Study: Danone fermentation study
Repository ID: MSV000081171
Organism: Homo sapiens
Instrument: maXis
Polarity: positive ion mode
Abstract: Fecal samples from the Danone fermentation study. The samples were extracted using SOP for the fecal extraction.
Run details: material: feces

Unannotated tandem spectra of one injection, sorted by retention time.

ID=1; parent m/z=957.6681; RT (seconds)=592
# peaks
87.0429   51
99.0797   15
117.0901   22
157.1193   13
175.1342   18
313.1976   11
389.2497   18
390.2599   14
447.2892   24
505.3416   26
563.3772   17
564.3874   16
621.4178   29
622.4278   18
679.4572   38
737.5069   40
738.4997   14
795.5377   27
853.5887   25
911.6248   24
912.6215   10
936.6417   43
937.1385   53
937.6381   18
938.1420   12
954.6846   17
955.6883   21
957.6661   100
$$$$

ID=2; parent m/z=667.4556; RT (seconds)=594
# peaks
87.0442   6
99.0803   5
101.0973   3
117.0872   6
175.1294   7
186.1239   5
200.1238   4
228.8186   4
233.1759   4
248.1693   5
267.1719   4
325.2005   6
365.1359   10
366.1415   4
379.2287   3
385.2357   5
409.2715   6
505.3482   3
525.3296   3
648.1100   8
649.1141   5
660.7950   4
663.7745   3
665.1216   5
665.4425   11
665.5722   20
665.8005   7
667.4539   100
$$$$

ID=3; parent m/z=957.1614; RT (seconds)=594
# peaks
81.0304   13
87.0443   95
99.0795   29
159.1401   13
175.1339   21
186.1239   17
447.2904   25
505.3357   27
563.3704   30
621.4112   29
622.4235   18
679.4622   28
680.4637   20
737.5118   24
738.5140   12
796.5599   19
853.5908   17
936.6477   47
937.1410   56
937.6507   18
938.1411   14
950.6963   13
953.6462   23
953.6957   16
954.1524   14
954.7000   21
955.6322   13
957.1595   100
$$$$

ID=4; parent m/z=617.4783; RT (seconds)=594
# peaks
115.0769   5
135.0962   5
203.1272   5
229.1471   6
233.1792   10
283.2652   5
291.2113   7
301.1777   5
305.1693   18
309.2781   5
331.2170   6
333.2027   99
334.2022   32
334.2394   5
338.1104   8
400.7519   6
446.2687   5
515.3087   5
550.9825   6
597.4545   6
602.8461   7
614.3694   5
614.4890   7
615.3602   9
615.4641   14
615.5038   7
615.5771   19
617.4710   100
$$$$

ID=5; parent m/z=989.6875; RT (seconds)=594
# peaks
162.1012   2
230.1681   2
233.1768   4
235.1683   3
291.2213   3
331.2129   3
365.1364   3
401.2465   2
419.2694   2
447.1995   4
481.3069   4
563.3571   3
639.0707   2
679.4748   2
737.5068   4
853.5820   3
898.7034   2
902.6302   3
960.6605   7
961.1838   4
969.8307   2
985.7350   4
986.1804   3
986.2523   3
986.6838   8
987.2162   17
987.7091   14
989.6880   100
$$$$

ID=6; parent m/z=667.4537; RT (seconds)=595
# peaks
87.0448   5
99.0783   5
101.0947   5
115.0720   5
117.0910   10
175.1296   4
215.1436   7
233.1749   4
244.1637   6
267.1672   4
271.1497   3
286.8558   3
325.2106   4
363.9068   4
365.1335   6
466.3055   4
660.1289   5
664.4707   5
665.1387   6
665.4510   5
665.5594   10
665.7833   5
667.4551   100
$$$$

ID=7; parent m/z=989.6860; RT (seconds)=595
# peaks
115.0757   3
117.0880   5
175.1312   3
186.1228   4
313.2006   3
503.3183   4
563.3899   3
603.3994   3
680.4565   3
793.5388   3
795.5323   4
840.8976   3
853.5626   3
901.6117   3
903.6351   3
911.6578   3
959.6368   7
960.6649   5
961.1452   5
985.6821   4
985.7384   3
986.2089   5
986.6915   8
987.2071   17
987.4214   3
987.6100   3
987.7100   20
989.6884   100
$$$$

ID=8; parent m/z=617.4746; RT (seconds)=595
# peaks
87.0422   8
169.9843   6
203.1325   5
207.1755   5
215.1391   4
235.1601   5
305.1722   9
308.7281   5
333.0591   6
333.1678   6
333.2028   100
334.2071   24
347.2072   5
376.9288   6
451.1845   5
468.9038   5
515.3314   7
538.3436   5
543.5394   7
573.3608   13
574.3689   12
614.4097   10
614.5153   9
614.7422   5
615.4521   18
615.4916   16
615.5778   21
617.4675   78
$$$$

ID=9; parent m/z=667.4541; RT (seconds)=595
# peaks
81.0306   3
87.0434   4
101.0949   3
117.0903   5
175.1339   3
185.1173   3
186.1243   4
233.1829   3
244.1657   4
247.8300   4
267.1778   6
273.1862   3
365.1340   3
389.2532   3
622.4208   2
648.4420   3
664.4737   3
665.1352   4
665.4731   6
665.5650   7
665.8071   6
667.4560   100
$$$$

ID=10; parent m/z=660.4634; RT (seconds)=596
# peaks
101.0722   20
115.0734   17
117.0899   21
137.1040   21
175.1338   49
185.1203   26
233.1735   32
244.1653   18
247.8316   30
249.1150   21
273.1856   28
287.1844   21
306.2314   20
313.2010   19
331.2062   25
389.2551   38
438.2827   18
447.2906   26
496.3277   34
563.3757   25
657.1061   20
657.3840   36
657.4402   100
657.5144   30
657.7679   82
658.1039   63
658.4443   21
658.5316   22
$$$$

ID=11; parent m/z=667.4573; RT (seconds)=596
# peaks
99.0803   3
117.0916   7
186.1232   3
206.1364   2
215.1445   4
233.1728   4
244.1648   4
247.8333   5
248.1712   2
267.1750   4
273.1850   2
306.2031   2
325.2151   3
331.2207   3
365.1305   3
387.2531   2
447.2903   3
467.3120   3
563.3782   2
621.4230   3
664.4754   2
665.1514   2
665.4776   3
665.5746   7
665.8024   7
667.4565   100
$$$$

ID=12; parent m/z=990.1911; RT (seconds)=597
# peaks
115.0774   2
117.0916   1
157.1228   3
291.2180   1
447.2877   2
505.3490   2
563.3688   3
564.3655   1
621.4172   4
679.4597   2
737.4922   2
783.8567   2
783.9109   1
795.5541   1
853.5833   5
911.6150   2
969.6749   2
979.2159   1
985.6782   2
985.7423   1
986.1973   4
986.7026   5
987.2127   6
987.7053   13
988.2220   10
988.5936   3
988.6821   30
990.1901   100
$$$$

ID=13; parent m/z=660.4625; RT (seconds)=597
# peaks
81.0314   39
87.0462   17
99.0789   16
101.0943   16
117.0912   83
175.1292   28
215.1463   23
233.1761   32
247.8327   54
267.1750   17
273.1895   27
311.2892   16
313.1944   21
331.2082   22
389.2525   46
437.2815   16
438.2887   22
447.2869   28
466.3036   16
496.3262   23
561.3627   19
621.4174   17
657.4388   100
657.5146   31
657.5640   25
657.7694   82
658.1113   63
658.7805   24
$$$$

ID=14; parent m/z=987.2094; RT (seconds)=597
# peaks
87.0437   16
99.0806   11
101.0949   14
117.0902   34
153.0592   10
233.1749   20
244.1678   20
291.2230   14
313.1971   20
447.2954   10
448.2929   20
545.3733   12
563.3672   34
564.3960   14
603.4306   11
621.4056   10
621.4410   13
678.4723   15
679.4738   12
737.4951   21
795.5370   23
853.5940   21
854.5887   16
912.6239   11
969.6852   17
982.6047   12
982.6874   10
987.2073   100
$$$$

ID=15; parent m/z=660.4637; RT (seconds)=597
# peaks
81.0313   15
117.0924   37
175.1312   21
215.1463   21
233.1770   21
244.1670   27
247.8296   27
302.2105   22
325.2251   21
331.7370   16
389.2585   22
409.2621   16
437.2896   14
438.2876   22
447.2888   36
467.3136   16
516.3468   14
525.3521   21
563.3662   16
621.4189   15
656.7696   14
657.3888   14
657.4415   100
657.4976   17
657.7711   54
658.1114   46
658.4392   29
658.5040   26
$$$$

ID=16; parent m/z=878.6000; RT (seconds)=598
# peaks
157.1236   6
302.2150   6
337.1064   8
365.1487   7
509.3289   6
513.3845   6
581.4185   5
597.4053   6
725.5828   5
827.5852   7
844.9604   5
855.5906   11
856.0919   10
856.5930   9
874.0919   7
874.5551   5
874.6218   14
874.6713   10
875.1092   8
875.5719   9
875.6218   8
875.6614   14
876.1116   21
876.5034   11
876.6304   26
876.7224   5
877.0815   11
878.5993   100
$$$$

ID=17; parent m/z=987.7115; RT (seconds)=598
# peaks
87.0439   6
99.0787   6
117.0897   5
186.1229   5
233.1729   9
302.2087   7
389.2456   6
445.2811   6
447.2906   8
505.3420   6
563.3752   5
564.3839   8
679.4546   15
737.5005   12
795.5559   6
797.5576   5
853.5944   5
902.6189   7
911.6283   7
983.7137   5
984.2203   5
984.7435   9
985.2086   6
985.2446   6
985.6797   7
985.7372   9
986.1747   20
987.7111   100
$$$$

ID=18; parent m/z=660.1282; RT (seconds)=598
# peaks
81.0336   18
99.0825   28
117.0901   30
157.1162   19
215.1415   35
233.1754   30
247.8255   37
267.1735   20
273.1857   41
286.8589   24
331.2118   22
389.2528   27
438.2971   27
438.7891   28
447.2912   29
467.3085   30
467.8109   21
505.3432   38
516.3500   18
563.3757   30
621.4144   18
656.7686   29
657.4434   84
657.5115   45
657.7755   100
658.1163   65
658.4404   28
658.5122   28
$$$$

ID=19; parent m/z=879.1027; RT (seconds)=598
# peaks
87.0426   6
133.1021   6
177.1169   5
235.1378   5
318.2186   5
503.4425   6
563.3450   6
597.4028   12
827.0914   7
844.5813   5
855.5806   11
856.0960   14
856.6058   6
858.1125   6
858.9111   6
874.5941   10
874.6511   8
875.0919   11
875.6314   6
875.6783   9
875.8195   6
876.1193   25
876.5211   8
876.6204   29
877.1315   15
877.2771   9
877.5571   7
879.0952   100
$$$$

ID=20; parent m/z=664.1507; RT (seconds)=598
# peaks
81.0293   75
99.0807   50
101.1002   41
117.0889   83
175.1310   41
186.1252   63
215.1428   53
244.1653   71
247.8300   100
267.1750   45
273.1862   45
286.8603   62
305.8727   56
325.2172   63
331.2186   58
365.1317   51
380.2455   59
389.2499   67
409.2685   58
409.7650   41
447.2918   80
467.3087   49
505.3337   46
545.3759   44
563.3780   60
621.4139   61
661.4518   57
661.4965   43
$$$$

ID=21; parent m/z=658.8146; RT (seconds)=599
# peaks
81.0301   38
99.0802   61
115.0766   44
117.0919   98
157.1266   47
175.1347   61
215.1470   45
233.1740   61
244.1635   40
247.8274   57
248.1639   38
287.1933   39
291.2149   41
302.2009   44
342.2085   37
345.2385   43
361.2407   42
371.2399   48
380.7460   39
408.7665   40
409.2676   44
438.2949   57
447.2928   100
467.3138   69
505.3330   40
583.3896   46
656.4966   58
657.1151   38
$$$$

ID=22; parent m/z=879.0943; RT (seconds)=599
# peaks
77.0624   5
157.1221   9
217.1135   7
226.8839   5
337.0961   8
359.0552   4
427.2871   5
483.9709   5
567.3750   4
585.3926   5
592.6509   4
679.4873   4
826.5788   6
842.1661   6
855.5923   9
856.1019   22
856.6011   7
874.5947   5
874.6552   4
875.0570   4
875.6011   12
875.6476   6
875.6863   8
876.1225   19
876.6303   17
876.7199   5
877.1385   16
879.0967   100
$$$$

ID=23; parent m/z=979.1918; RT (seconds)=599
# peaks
87.0425   33
101.0950   15
115.0752   19
117.0893   38
157.1205   18
175.1287   24
215.1457   28
233.1757   15
244.1648   18
273.1871   21
302.2091   14
331.2321   19
357.7674   14
360.2530   16
389.2490   19
505.3408   16
563.3734   20
621.4076   12
737.5245   13
853.5889   30
923.1790   13
974.6602   62
975.1685   100
975.5514   15
975.6744   72
976.1662   33
976.3564   15
976.6752   13
$$$$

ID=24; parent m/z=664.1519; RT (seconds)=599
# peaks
81.0299   35
87.0444   45
99.0807   49
117.0903   100
157.1036   42
175.1302   89
186.1252   55
215.1420   62
233.1775   75
247.8284   82
248.1650   47
267.1779   62
331.2276   45
342.2238   40
389.2540   34
409.2636   60
438.2904   77
438.7885   48
447.2986   56
467.3086   49
496.3317   35
505.3345   73
525.3456   34
563.3787   78
621.4193   57
622.4285   35
661.4472   75
661.5080   42
$$$$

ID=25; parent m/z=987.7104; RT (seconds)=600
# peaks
81.0319   10
87.0444   18
99.0787   9
117.0900   7
175.1321   9
389.2543   7
445.2834   10
447.3057   9
505.3297   10
563.3783   12
621.4180   19
622.4207   6
679.4648   22
680.4670   10
737.5073   21
738.5007   7
795.5390   11
853.5921   11
911.6379   9
912.6306   9
965.6528   6
969.6733   7
983.7093   8
984.7197   11
984.7661   8
985.7410   7
986.1843   24
987.7130   100
$$$$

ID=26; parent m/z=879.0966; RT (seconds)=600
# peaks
99.0815   6
117.0889   6
243.1786   4
313.1822   4
333.2005   4
403.2502   4
583.4243   5
597.3473   4
679.4695   4
792.5264   6
809.6110   6
812.5479   4
826.5679   5
841.9247   4
855.5910   9
856.0864   4
874.5842   4
875.0850   6
875.5908   8
875.6545   6
875.9059   4
876.1152   31
876.5729   10
876.6235   28
876.8508   4
877.1281   16
877.3044   4
879.0970   100
$$$$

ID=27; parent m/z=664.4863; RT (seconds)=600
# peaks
81.0309   52
87.0432   81
99.0784   86
117.0902   76
157.1054   48
175.1338   81
186.1241   100
215.1451   99
233.1770   82
244.1635   43
247.8293   79
267.1780   67
273.1833   44
305.8748   49
306.2028   44
313.2034   54
325.2160   60
331.2124   40
344.8995   45
380.2423   58
389.2513   47
409.2605   49
447.2905   90
467.3130   47
496.3285   66
505.3363   73
563.3825   67
621.4230   91
$$$$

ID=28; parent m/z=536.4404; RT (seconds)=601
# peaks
95.0837   24
105.0687   13
121.1030   20
143.0828   15
153.0709   13
157.1002   33
160.1219   12
169.0996   12
171.1150   22
173.1282   21
177.1576   14
183.1158   14
228.1810   12
235.1549   19
281.2930   13
282.2789   78
283.2853   24
293.2284   13
299.3051   13
320.1700   12
337.1050   21
338.2961   13
369.2462   13
444.3761   63
445.3796   28
533.4943   12
534.3749   13
536.4402   100
$$$$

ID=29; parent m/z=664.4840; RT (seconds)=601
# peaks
81.0317   64
99.0804   74
117.0895   77
157.1209   34
175.1343   38
186.1245   55
233.1742   49
247.8312   33
267.1768   49
273.1876   49
305.8666   52
325.2174   32
389.2489   59
409.2701   59
438.2898   39
438.7870   35
447.2934   100
467.3120   55
467.8097   32
496.3340   46
505.3281   62
525.3507   71
563.3792   74
621.4149   63
661.4569   32
661.5043   44
$$$$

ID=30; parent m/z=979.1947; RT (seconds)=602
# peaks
81.0268   28
87.0423   94
99.0815   33
117.0909   44
175.1291   40
215.1456   45
233.1725   47
244.1668   27
273.1910   52
328.7547   24
331.2160   31
360.2575   58
389.2664   29
447.2985   35
563.3848   42
621.4114   42
679.4604   44
735.4807   24
737.5023   82
795.5421   47
853.5822   24
853.6160   24
974.6856   59
975.1703   100
975.6749   75
976.1711   71
976.6549   34
976.6973   30
$$$$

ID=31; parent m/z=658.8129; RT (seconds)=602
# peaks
87.0443   27
99.0796   25
101.0959   37
115.0774   19
117.0897   100
157.1220   40
186.1267   26
244.1656   22
247.8313   42
248.1626   27
267.1818   19
273.1834   24
286.8566   31
371.2296   19
380.2467   28
389.2516   24
400.2629   23
409.2703   23
438.2825   37
447.2946   33
467.3075   32
496.3263   37
505.3360   37
516.3529   20
525.3470   35
563.3790   32
621.4236   20
655.5367   24
$$$$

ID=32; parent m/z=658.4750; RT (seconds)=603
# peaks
81.0288   52
87.0457   51
99.0794   53
101.0941   83
115.0752   42
117.0909   81
175.1329   96
186.1231   86
215.1444   44
233.1750   52
247.8304   93
267.1774   81
273.1865   51
305.8771   41
325.2201   50
371.2410   42
380.2498   46
389.2590   70
409.2685   77
438.2902   81
438.7950   64
447.2933   100
467.3099   61
467.8110   47
496.3300   55
496.8382   56
505.3367   84
621.4153   51
$$$$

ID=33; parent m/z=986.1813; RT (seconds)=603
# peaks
87.0429   27
99.0787   18
115.0755   31
117.0898   29
175.1360   11
233.1751   19
389.2556   11
447.2940   28
505.3359   25
563.3746   19
621.4179   31
622.4236   12
679.4560   22
680.4576   9
737.5055   34
738.5065   9
795.5365   20
853.5878   25
854.5850   13
911.6245   17
965.6565   23
966.1633   26
966.6663   13
969.6536   10
979.6993   11
983.7268   20
984.2067   20
986.1819   100
$$$$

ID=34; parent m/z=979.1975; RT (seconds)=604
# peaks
87.0449   75
99.0784   25
101.0977   59
117.0906   100
159.1375   36
186.1233   35
203.1294   36
233.1720   55
244.1688   55
273.1890   80
302.2097   53
302.7133   28
331.2267   37
360.2442   37
389.2568   30
447.2876   36
476.3274   31
505.3329   40
563.3852   30
621.4191   49
679.4547   48
737.5037   41
738.5044   26
795.5374   34
853.5784   26
911.6285   42
975.1605   87
975.6827   44
$$$$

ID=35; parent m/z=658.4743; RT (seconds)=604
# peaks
81.0311   41
87.0437   26
99.0790   33
101.0942   26
117.0904   76
175.1329   47
215.1452   48
233.1755   23
244.1678   22
247.8298   100
267.1800   57
273.1790   21
302.7064   26
317.1721   35
380.2462   44
380.7465   27
389.2527   70
409.2653   68
409.7679   35
438.2958   40
438.7859   51
447.2950   72
467.3003   55
496.3343   35
505.3402   52
525.3470   41
563.3818   25
621.4186   39
$$$$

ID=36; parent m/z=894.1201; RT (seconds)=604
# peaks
87.0452   24
99.0789   14
125.0958   12
135.1198   11
153.0945   10
287.1584   11
295.1858   12
351.2159   14
581.4116   13
611.3912   12
613.4014   10
646.9323   11
655.3976   11
771.3720   11
784.1068   11
784.2429   13
814.5541   11
841.5636   16
841.9116   23
842.2448   14
842.5720   15
883.6227   12
890.6481   16
891.6456   24
892.1348   17
892.1585   20
892.6073   16
894.1201   100
$$$$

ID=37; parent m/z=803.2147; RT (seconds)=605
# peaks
87.0429   15
89.0573   9
101.0704   12
173.1548   10
197.1130   15
273.1898   9
475.2849   13
583.3864   10
717.4880   10
783.5293   16
783.8871   16
784.2119   13
784.5478   23
784.8820   14
799.2455   20
799.5565   22
799.6038   24
799.6485   24
800.0167   12
800.5460   79
800.6291   16
800.8006   9
800.8829   34
801.0737   12
801.2275   50
801.5671   54
801.6191   27
803.2072   100
$$$$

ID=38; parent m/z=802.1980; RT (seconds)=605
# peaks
87.0482   18
157.1187   9
175.1364   12
200.1234   9
203.1322   15
222.1689   8
233.1811   9
255.1528   8
258.1629   8
279.1848   7
293.2191   7
337.1023   8
394.2416   9
487.3090   7
489.2773   12
515.3707   7
780.6817   7
783.5332   8
783.8790   12
798.5729   21
798.6365   9
798.9000   10
799.2379   16
799.5907   28
799.6553   17
799.7129   9
800.5598   52
802.2047   100
$$$$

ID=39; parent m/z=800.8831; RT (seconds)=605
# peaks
81.0318   31
101.0695   23
101.0959   28
175.1359   21
229.1436   23
239.2509   22
272.1726   22
337.1098   40
400.2624   27
452.7871   24
513.3354   39
583.4007   23
731.5345   22
766.5171   22
783.5188   30
783.8774   39
784.2113   25
787.5552   28
796.5428   27
797.5677   57
797.6007   77
797.8616   25
798.5764   100
798.8940   25
798.9317   21
799.2211   22
800.8724   91
$$$$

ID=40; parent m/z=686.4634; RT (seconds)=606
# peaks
81.0258   10
99.0820   11
127.1541   10
157.1321   10
215.1406   13
233.1754   19
267.1780   9
286.7986   10
324.2516   13
345.1732   11
389.2397   9
401.2360   11
410.2669   14
516.3262   12
532.7426   9
580.0280   9
603.4286   9
616.5204   11
667.4496   48
667.7864   46
668.1517   18
683.5431   13
683.9570   13
684.4334   16
684.5312   20
684.8352   12
684.8665   15
686.4550   100
$$$$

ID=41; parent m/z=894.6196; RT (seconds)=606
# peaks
87.0438   11
101.0731   10
117.0925   18
381.7216   8
411.0631   10
459.2776   9
496.3210   9
555.3735   10
586.4138   11
611.3951   10
613.4133   9
668.4586   12
679.5466   9
723.5873   10
783.8651   14
814.5796   16
841.9020   10
842.2584   18
842.5839   14
842.9156   25
890.6193   9
891.1064   18
891.1724   18
891.6393   38
892.1378   15
892.4531   9
892.6285   14
894.6209   100
$$$$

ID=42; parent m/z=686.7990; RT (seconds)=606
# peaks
101.0715   10
115.0797   10
175.1299   10
190.9078   10
215.1428   9
247.1634   13
248.1562   11
273.1810   11
305.8662   9
346.2032   13
363.9236   9
380.7527   12
389.2509   9
401.2178   10
403.2289   15
403.2717   10
404.2406   9
471.3892   10
667.4580   42
667.8027   38
668.1466   36
668.4750   16
668.7916   18
680.4936   10
683.5214   9
684.4844   28
685.1564   17
686.7964   100
$$$$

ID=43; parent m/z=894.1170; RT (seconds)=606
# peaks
87.0428   8
144.1176   6
157.1204   7
342.2297   5
371.2426   7
389.2338   6
497.3297   7
563.3744   7
573.4320   7
612.4625   6
613.4089   7
668.1148   6
728.4984   6
818.8225   7
822.4249   5
835.1083   5
841.5786   7
841.9079   16
842.2416   15
843.9408   6
857.1119   5
879.0989   7
890.1210   7
891.1429   15
891.6285   17
891.6678   14
892.1487   11
894.1254   100
$$$$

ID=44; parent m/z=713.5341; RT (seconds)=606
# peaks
87.0426   8
118.0909   4
193.0381   4
215.1229   4
215.1502   5
222.1318   7
247.0251   4
337.1008   5
401.2309   100
402.2336   28
405.2313   4
621.4305   7
667.4584   11
673.0364   4
686.1287   4
709.5888   12
710.0613   4
710.4585   9
710.5714   11
710.6072   11
710.8081   8
710.8388   8
711.1495   9
711.4831   14
711.5635   14
711.7632   4
711.8145   10
713.5330   79
$$$$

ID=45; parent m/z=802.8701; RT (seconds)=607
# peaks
81.0316   10
87.0446   19
117.0885   8
155.0891   5
305.8659   6
457.2944   5
603.4177   5
653.2678   5
706.8098   6
737.5125   6
750.1880   5
783.5453   6
783.8790   10
784.2079   7
786.8544   6
799.5302   16
799.6008   11
799.6443   6
800.4398   7
800.5612   25
800.6100   13
800.8885   22
801.0597   10
801.2151   24
802.8781   100
$$$$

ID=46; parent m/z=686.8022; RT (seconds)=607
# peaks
81.0310   9
117.0908   9
213.1094   6
233.1758   9
310.8510   6
323.8983   6
339.1032   6
389.2456   7
401.2277   7
402.2312   10
403.2405   12
525.3522   7
546.3910   7
563.3663   7
619.4122   9
620.6667   7
643.4575   7
667.4583   26
667.7910   42
668.1140   20
676.2294   7
676.6469   6
683.4953   7
683.5720   7
684.4659   9
684.5353   9
685.1535   15
686.8038   100
$$$$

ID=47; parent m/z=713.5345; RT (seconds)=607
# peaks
189.1108   5
205.1315   6
361.2362   6
365.1337   6
371.2454   5
376.8182   5
401.2274   100
402.2313   21
429.2950   8
487.3266   7
663.1184   5
667.4651   8
667.7938   6
668.4418   5
696.1270   6
709.5903   12
709.7463   8
709.8152   9
710.1464   7
710.2261   6
710.5903   14
710.7024   8
710.7894   19
711.1392   19
711.4986   18
711.5527   13
711.8519   5
713.5320   79
$$$$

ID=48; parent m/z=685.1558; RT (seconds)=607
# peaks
99.0816   57
117.0909   62
175.1326   73
186.1239   98
197.1136   51
233.1730   51
247.1463   48
324.7202   49
337.1005   52
358.0206   49
363.2032   44
365.1255   44
365.1464   53
467.8262   45
487.3272   44
667.4523   51
667.7975   100
668.1413   51
677.4510   79
681.4584   49
681.5848   55
682.4767   77
683.4522   67
683.5311   65
683.6370   69
$$$$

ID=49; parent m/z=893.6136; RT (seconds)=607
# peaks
87.0432   6
99.0801   10
157.1244   9
258.1639   4
315.2009   5
380.2782   4
401.2492   4
421.2656   5
471.1494   5
485.3257   5
582.2950   5
583.3070   5
589.4216   5
592.3707   6
613.3925   5
689.5693   5
784.2067   7
841.5018   5
841.5871   11
841.9309   9
842.2549   6
879.6711   5
889.5309   5
890.6819   6
891.1433   15
891.4514   4
891.6451   17
893.6219   100
$$$$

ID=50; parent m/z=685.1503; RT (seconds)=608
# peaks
81.0292   43
117.0899   74
135.1207   52
365.1417   43
371.2509   47
401.2341   41
403.2431   61
438.2806   65
467.3120   41
667.7930   100
668.1275   72
678.1451   58
679.4595   59
681.4505   56
683.4656   87
683.5129   59
683.5586   57
685.1470   98
$$$$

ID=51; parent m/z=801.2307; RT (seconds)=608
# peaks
87.0443   85
115.0772   22
229.1440   43
313.1959   20
337.1013   18
365.1351   23
417.2492   20
447.3007   19
467.3346   19
478.7991   18
485.2850   38
737.5053   22
780.8474   18
783.5447   31
783.8807   17
795.5567   19
797.5559   39
797.6089   34
798.1940   19
798.5775   19
798.6418   19
799.2350   63
799.2894   37
799.4880   37
799.6239   50
799.6840   22
801.2286   100
$$$$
